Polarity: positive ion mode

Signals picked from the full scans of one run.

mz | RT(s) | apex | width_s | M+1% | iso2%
385.313 | 834 | 5.1e0 | 5 | - | -
167.991 | 835 | 7.1e0 | 8 | - | -
146.980 | 835 | 5.1e0 | 3 | - | -
488.311 | 835 | 2.0e0 | 3 | - | -
154.979 | 835 | 1.3e1 | 5 | - | -
614.481 | 835 | 1.1e1 | 4 | - | -
663.476 | 835 | 8.1e0 | 6 | - | -
790.566 | 835 | 7.1e0 | 6 | - | -
223.992 | 836 | 2.8e1 | 10 | - | -
117.960 | 836 | 1.2e1 | 9 | - | -
338.355 | 836 | 6.1e0 | 4 | - | -
113.088 | 836 | 4.1e0 | 4 | - | -
108.965 | 836 | 4.1e0 | 5 | - | -
751.518 | 836 | 9.1e0 | 3 | - | -
126.979 | 836 | 3.0e0 | 6 | - | -
286.910 | 837 | 1.0e1 | 8 | - | -
102.507 | 837 | 8.1e0 | 4 | - | -
438.384 | 837 | 6.1e0 | 4 | - | -
436.397 | 837 | 3.0e0 | 3 | - | -
182.965 | 837 | 3.2e1 | 3 | - | -
284.918 | 837 | 2.4e1 | 8 | - | -
100.012 | 837 | 2.0e1 | 11 | - | -
241.884 | 837 | 1.8e1 | 5 | - | -
311.265 | 837 | 7.1e0 | 4 | - | -
122.966 | 838 | 3.0e0 | 4 | - | -
114.016 | 838 | 1.2e1 | 5 | - | -
101.013 | 838 | 1.0e1 | 6 | - | -
834.590 | 838 | 9.1e0 | 5 | - | -
160.974 | 838 | 5.1e0 | 9 | - | -
287.908 | 838 | 3.0e0 | 4 | - | -
708.502 | 839 | 7.1e0 | 3 | - | -
840.560 | 839 | 5.1e0 | 4 | - | -
182.190 | 839 | 1.1e1 | 5 | - | -
509.429 | 839 | 4.1e0 | 3 | - | -
115.970 | 841 | 2.6e1 | 19 | - | -
101.965 | 841 | 1.1e1 | 5 | - | -
644.650 | 841 | 3.0e0 | 6 | - | -
241.889 | 842 | 2.9e1 | 9 | - | -
137.965 | 842 | 1.1e1 | 8 | - | -
245.884 | 842 | 2.1e1 | 5 | - | -
